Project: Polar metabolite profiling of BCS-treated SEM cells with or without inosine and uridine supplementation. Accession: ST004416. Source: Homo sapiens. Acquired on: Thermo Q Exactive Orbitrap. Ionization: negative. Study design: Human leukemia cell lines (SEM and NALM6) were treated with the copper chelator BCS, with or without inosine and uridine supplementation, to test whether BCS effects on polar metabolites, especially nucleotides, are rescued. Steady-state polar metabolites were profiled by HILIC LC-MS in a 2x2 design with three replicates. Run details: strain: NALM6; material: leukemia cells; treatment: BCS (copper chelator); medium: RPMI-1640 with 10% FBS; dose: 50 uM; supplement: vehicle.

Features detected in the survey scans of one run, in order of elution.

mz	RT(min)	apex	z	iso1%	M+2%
311.051	7.50	2.4e5	-	-	-
409.043	7.51	8.7e5	-	-	-
379.069	7.51	6.0e5	-	-	-
371.047	7.51	4.2e5	-	-	-
461.074	7.51	3.3e5	-	-	-
145.201	7.51	2.1e5	-	-	-
202.037	7.51	1.9e5	-	-	-
136.864	7.51	1.9e5	-	-	-
130.063	7.53	8.5e5	-	-	-
86.001	7.53	4.3e5	-	-	-
134.866	7.53	3.8e5	-	-	-
166.016	7.53	3.1e5	-	-	-
100.012	7.53	3.1e5	-	-	-
408.046	7.53	2.6e5	-	-	-
219.051	7.55	9.2e5	-	-	-
439.090	7.55	3.3e5	-	-	-
333.065	7.55	2.8e5	-	-	-
328.036	7.55	2.4e5	-	-	-
246.057	7.55	2.3e5	-	-	-
74.025	7.55	1.3e5	-	-	-
237.062	7.57	5.3e5	-	-	-
222.992	7.57	5.1e5	-	-	-
562.954	7.57	2.8e5	-	-	-
175.010	7.57	2.1e5	-	-	-
118.052	7.59	1.6e6	-	-	-
392.036	7.59	7.4e5	-	-	-
395.064	7.59	3.6e5	-	-	-
321.046	7.61	1.7e6	-	-	-
145.006	7.61	1.2e6	-	-	-
144.997	7.61	7.5e5	-	-	-
160.843	7.61	3.7e5	-	-	-
367.069	7.61	2.9e5	-	-	-
143.036	7.61	2.7e5	-	-	-
160.993	7.63	1.6e6	-	-	-
308.067	7.63	1.4e6	-	-	-
216.994	7.63	1.2e6	-	-	-
329.032	7.63	8.5e5	-	-	-
75.009	7.63	8.3e5	-	-	-
147.022	7.63	8.2e5	-	-	-
145.028	7.63	6.6e5	-	-	-
